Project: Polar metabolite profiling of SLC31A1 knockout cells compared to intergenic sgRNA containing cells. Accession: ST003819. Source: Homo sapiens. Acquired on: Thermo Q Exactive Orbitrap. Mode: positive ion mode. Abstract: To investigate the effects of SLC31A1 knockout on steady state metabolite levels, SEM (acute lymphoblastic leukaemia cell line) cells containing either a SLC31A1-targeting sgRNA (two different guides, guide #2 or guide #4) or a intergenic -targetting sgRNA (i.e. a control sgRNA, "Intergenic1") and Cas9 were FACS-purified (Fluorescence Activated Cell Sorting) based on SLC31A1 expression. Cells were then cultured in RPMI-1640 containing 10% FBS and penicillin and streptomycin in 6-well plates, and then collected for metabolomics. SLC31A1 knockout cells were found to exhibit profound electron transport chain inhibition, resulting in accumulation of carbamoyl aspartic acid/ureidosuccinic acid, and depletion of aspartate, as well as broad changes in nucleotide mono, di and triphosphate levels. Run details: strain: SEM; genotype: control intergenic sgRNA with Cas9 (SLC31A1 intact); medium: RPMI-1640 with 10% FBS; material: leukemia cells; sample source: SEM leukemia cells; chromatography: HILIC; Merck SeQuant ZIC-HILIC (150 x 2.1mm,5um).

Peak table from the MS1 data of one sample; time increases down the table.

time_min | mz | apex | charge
2.83 | 462.966 | 1.0e5 | -
2.83 | 140.107 | 1.0e5 | -
2.85 | 229.104 | 1.6e5 | -
2.85 | 415.099 | 1.2e5 | -
2.87 | 313.136 | 2.9e5 | -
2.87 | 291.141 | 1.1e5 | -
2.89 | 157.061 | 8.1e5 | -
2.89 | 393.117 | 7.6e5 | 1
2.89 | 208.154 | 6.0e5 | -
2.89 | 217.107 | 3.2e5 | -
2.89 | 126.091 | 2.6e5 | -
2.89 | 399.170 | 2.4e5 | -
2.89 | 157.049 | 2.1e5 | -
2.89 | 143.045 | 1.3e5 | -
2.89 | 175.054 | 1.3e5 | -
2.89 | 86.096 | 1.2e5 | -
2.89 | 139.039 | 1.1e5 | -
2.89 | 377.188 | 1.0e5 | -
2.91 | 158.117 | 5.4e5 | -
2.91 | 174.076 | 2.5e5 | -
2.91 | 395.139 | 2.4e5 | -
2.91 | 345.162 | 2.3e5 | -
2.91 | 261.121 | 2.0e5 | -
2.91 | 203.183 | 1.4e5 | -
2.91 | 245.092 | 1.2e5 | -
2.93 | 196.060 | 8.5e5 | 1
2.93 | 170.081 | 4.4e5 | -
2.93 | 184.097 | 3.0e5 | -
2.93 | 180.065 | 2.8e5 | -
2.93 | 154.086 | 2.6e5 | -
2.93 | 153.066 | 2.2e5 | -
2.93 | 343.146 | 1.2e5 | -
2.93 | 212.055 | 1.1e5 | -
2.93 | 197.092 | 1.0e5 | -
2.95 | 102.055 | 7.1e5 | -
2.95 | 201.087 | 3.8e5 | -
2.95 | 190.050 | 2.9e5 | -
2.95 | 761.990 | 2.1e5 | 1
2.95 | 178.071 | 1.6e5 | -
2.95 | 212.084 | 1.6e5 | -
2.95 | 235.118 | 1.1e5 | -
2.95 | 125.034 | 1.1e5 | -
2.95 | 165.066 | 1.1e5 | -
2.96 | 163.039 | 4.7e5 | -
2.96 | 134.081 | 3.6e5 | -
2.96 | 181.049 | 2.9e5 | -
2.96 | 169.049 | 2.6e5 | -
2.96 | 126.066 | 2.6e5 | -
2.96 | 265.070 | 2.4e5 | -
2.96 | 140.071 | 1.9e5 | -
2.96 | 79.021 | 1.8e5 | -
2.96 | 105.074 | 1.5e5 | -
2.96 | 123.040 | 1.4e5 | -
2.96 | 131.118 | 1.4e5 | -
2.96 | 259.114 | 1.3e5 | -
2.96 | 153.077 | 1.2e5 | -
2.96 | 167.034 | 1.1e5 | -
2.96 | 178.097 | 1.1e5 | -
2.98 | 190.107 | 8.1e5 | 1
2.98 | 140.082 | 3.7e5 | -
2.98 | 159.076 | 3.1e5 | -
2.98 | 137.082 | 2.8e5 | -
2.98 | 409.015 | 2.2e5 | -
2.98 | 150.055 | 2.1e5 | -
2.98 | 156.077 | 1.3e5 | -
2.98 | 150.058 | 1.3e5 | -
2.98 | 182.092 | 1.2e5 | -
2.98 | 181.061 | 1.2e5 | -
2.98 | 149.082 | 1.1e5 | -
2.98 | 193.049 | 1.1e5 | -
2.98 | 514.931 | 1.0e5 | -
2.98 | 168.077 | 1.0e5 | -
3.00 | 144.065 | 6.7e5 | -
3.00 | 257.149 | 2.1e5 | -
3.00 | 282.206 | 1.9e5 | -
3.00 | 371.091 | 1.5e5 | -
3.00 | 179.093 | 1.3e5 | -
3.00 | 251.016 | 1.2e5 | -
3.00 | 229.034 | 1.1e5 | -
3.00 | 163.098 | 1.1e5 | -
3.00 | 164.082 | 1.0e5 | -
3.02 | 192.069 | 4.9e5 | -
3.02 | 250.051 | 4.2e5 | -
3.02 | 284.934 | 1.8e5 | -
3.02 | 430.997 | 1.6e5 | -
3.02 | 166.086 | 1.5e5 | -
3.02 | 313.122 | 1.3e5 | -
3.02 | 180.077 | 1.3e5 | -
3.02 | 231.123 | 1.2e5 | -
3.02 | 174.058 | 1.1e5 | -
3.02 | 141.102 | 1.1e5 | -
3.04 | 137.023 | 2.0e5 | -
3.06 | 86.060 | 4.9e5 | -
3.06 | 167.093 | 4.7e5 | -
3.06 | 85.076 | 4.6e5 | -
3.06 | 242.066 | 3.9e5 | -
3.06 | 224.055 | 3.1e5 | -
3.06 | 103.086 | 2.2e5 | -
3.06 | 90.055 | 2.0e5 | -
3.06 | 601.265 | 1.5e5 | -
3.06 | 370.045 | 1.3e5 | -
3.06 | 537.020 | 1.3e5 | -
3.06 | 541.234 | 1.2e5 | -
3.08 | 268.960 | 7.2e5 | -
3.08 | 184.060 | 3.2e5 | -
3.08 | 158.081 | 1.9e5 | -
3.08 | 281.113 | 1.7e5 | -
3.08 | 471.203 | 1.3e5 | -
3.08 | 172.152 | 1.0e5 | -
3.10 | 189.066 | 1.1e6 | 1
3.10 | 146.980 | 9.3e5 | -
3.10 | 97.040 | 7.4e5 | -
3.10 | 246.170 | 4.2e5 | -
3.10 | 277.199 | 2.1e5 | -
3.10 | 215.139 | 2.0e5 | -
3.10 | 215.066 | 1.2e5 | -
3.12 | 194.117 | 5.5e5 | -
3.12 | 170.092 | 3.5e5 | -
3.12 | 154.044 | 3.1e5 | -
3.12 | 179.103 | 2.6e5 | -
3.14 | 141.066 | 1.1e6 | 1
3.14 | 97.076 | 6.5e5 | -
3.14 | 136.087 | 6.2e5 | -
3.14 | 529.233 | 2.6e5 | -
3.14 | 238.107 | 1.7e5 | -
3.14 | 218.081 | 1.4e5 | -
3.16 | 355.063 | 1.0e6 | 1
3.16 | 194.085 | 7.3e5 | -
3.16 | 120.065 | 6.4e5 | -
3.16 | 138.055 | 5.6e5 | -
3.16 | 248.134 | 3.7e5 | -
3.16 | 324.064 | 2.7e5 | -
3.16 | 250.093 | 2.0e5 | -
3.16 | 235.060 | 1.3e5 | -
3.16 | 212.105 | 1.2e5 | -
3.18 | 270.315 | 9.5e5 | -
3.18 | 170.117 | 5.5e5 | 1
3.18 | 239.175 | 2.2e5 | -
3.18 | 399.063 | 1.7e5 | -
3.18 | 455.178 | 1.6e5 | -
3.20 | 157.170 | 6.7e5 | -
3.20 | 188.092 | 2.6e5 | -
3.20 | 172.054 | 2.3e5 | -
3.20 | 200.055 | 2.2e5 | -
3.20 | 124.112 | 1.2e5 | -
3.20 | 223.024 | 1.2e5 | -
3.20 | 240.050 | 1.1e5 | -
3.20 | 205.013 | 1.1e5 | -
3.22 | 142.123 | 2.3e5 | -
3.22 | 128.034 | 1.3e5 | -
3.24 | 210.040 | 3.1e5 | -
3.24 | 96.044 | 2.5e5 | -
3.24 | 128.070 | 2.2e5 | -
3.24 | 211.071 | 1.3e5 | -
3.24 | 255.170 | 1.2e5 | -
3.26 | 146.081 | 3.4e5 | -
3.26 | 271.318 | 2.0e5 | -
3.26 | 110.060 | 1.8e5 | -
3.26 | 188.128 | 1.7e5 | -
3.26 | 479.183 | 1.6e5 | -
3.26 | 226.071 | 1.1e5 | -
3.28 | 162.076 | 5.8e5 | -
3.28 | 198.076 | 4.1e5 | -
3.28 | 417.194 | 2.3e5 | -
3.28 | 212.086 | 1.8e5 | -
3.29 | 183.076 | 2.4e5 | -
3.29 | 172.060 | 2.1e5 | -
3.29 | 113.023 | 1.9e5 | -
3.29 | 504.887 | 1.8e5 | -
3.29 | 199.108 | 1.7e5 | -
3.29 | 130.050 | 1.3e5 | -
3.29 | 164.067 | 1.3e5 | -
3.31 | 158.190 | 1.0e5 | -
3.33 | 155.045 | 1.7e5 | -
3.33 | 331.147 | 1.5e5 | -
3.33 | 333.162 | 1.4e5 | -
3.33 | 365.008 | 1.1e5 | -
3.33 | 259.128 | 1.0e5 | -
3.33 | 367.144 | 1.0e5 | -
3.35 | 355.144 | 4.2e5 | -
3.35 | 693.991 | 3.4e5 | 1
3.35 | 439.176 | 1.3e5 | -
3.35 | 400.204 | 1.1e5 | -
3.35 | 501.878 | 1.0e5 | -
3.37 | 212.106 | 1.2e5 | -
3.39 | 204.123 | 6.2e5 | -
3.39 | 301.136 | 3.1e5 | -
3.39 | 559.997 | 2.1e5 | -
3.39 | 131.027 | 1.5e5 | -
3.39 | 257.065 | 1.4e5 | -
3.39 | 199.071 | 1.3e5 | -
3.39 | 113.017 | 1.2e5 | -
3.39 | 210.087 | 1.1e5 | -
3.41 | 233.092 | 6.1e5 | 1
3.41 | 631.027 | 4.3e5 | 1
3.41 | 942.819 | 4.1e5 | 1
3.41 | 139.087 | 2.7e5 | -
3.41 | 272.060 | 2.4e5 | -
3.41 | 223.071 | 2.0e5 | -
3.41 | 272.110 | 1.1e5 | -
